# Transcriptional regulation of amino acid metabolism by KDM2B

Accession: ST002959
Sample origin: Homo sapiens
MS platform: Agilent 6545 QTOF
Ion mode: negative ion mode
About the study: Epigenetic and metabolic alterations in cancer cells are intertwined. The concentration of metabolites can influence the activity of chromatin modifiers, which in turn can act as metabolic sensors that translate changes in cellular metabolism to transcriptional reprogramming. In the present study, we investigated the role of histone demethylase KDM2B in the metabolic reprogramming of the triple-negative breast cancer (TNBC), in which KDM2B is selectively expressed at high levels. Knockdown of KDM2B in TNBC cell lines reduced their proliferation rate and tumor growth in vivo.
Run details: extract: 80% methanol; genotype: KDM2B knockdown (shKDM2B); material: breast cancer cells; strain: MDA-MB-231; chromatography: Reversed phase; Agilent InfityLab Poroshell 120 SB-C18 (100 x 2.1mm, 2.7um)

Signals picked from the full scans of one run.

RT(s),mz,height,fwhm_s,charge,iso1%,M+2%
856,416.9981,9.7e4,27,-,-,-
856,545.0419,8.2e4,28,-,-,-
856,180.8988,5.2e4,13,-,-,-
856,329.0040,4.8e4,29,-,-,-
856,301.1657,4.3e4,4,-,-,-
856,459.2026,3.7e4,3,-,-,-
857,287.2233,1.2e5,5,1,16,-
857,647.0142,6.5e4,26,-,-,-
858,571.0405,6.6e4,43,-,-,-
858,575.0158,6.0e4,3,-,-,-
858,621.0379,5.1e4,6,-,-,-
858,292.1560,4.1e4,3,-,-,-
858,297.1167,1.8e5,6,1,20,-
858,485.0054,1.3e5,75,-,-,-
858,549.0170,1.1e5,101,-,-,-
858,385.0106,5.4e4,6,-,-,-
859,607.0207,4.7e4,6,-,-,-
859,160.9756,4.4e4,6,-,-,-
859,314.9883,4.2e4,15,-,-,-
859,709.0321,4.1e4,12,-,-,-
859,267.1155,3.9e4,9,-,-,-
859,345.0618,3.8e4,4,-,-,-
860,453.2868,1.7e5,6,1,29,-
860,611.0346,1.1e5,85,-,-,-
860,643.0422,8.4e4,53,-,-,-
860,539.0332,6.5e4,15,1,24,108
860,647.0551,6.4e4,6,-,-,-
860,227.1648,9.6e4,6,-,-,-
861,201.1491,2.5e5,4,1,10,-
861,349.0561,6.1e4,14,-,-,-
861,161.0445,5.5e4,42,-,-,-
861,259.1917,4.3e4,6,-,-,-
861,301.2023,3.8e4,7,-,-,-
862,577.0127,6.6e4,4,-,-,-
862,425.0046,6.4e4,22,-,-,-
862,396.9911,5.5e4,11,-,-,-
862,607.0610,5.3e4,10,-,-,-
862,180.8988,4.6e4,15,-,-,-
863,339.1633,1.3e5,11,1,21,-
863,372.9902,1.1e5,3,1,14,-
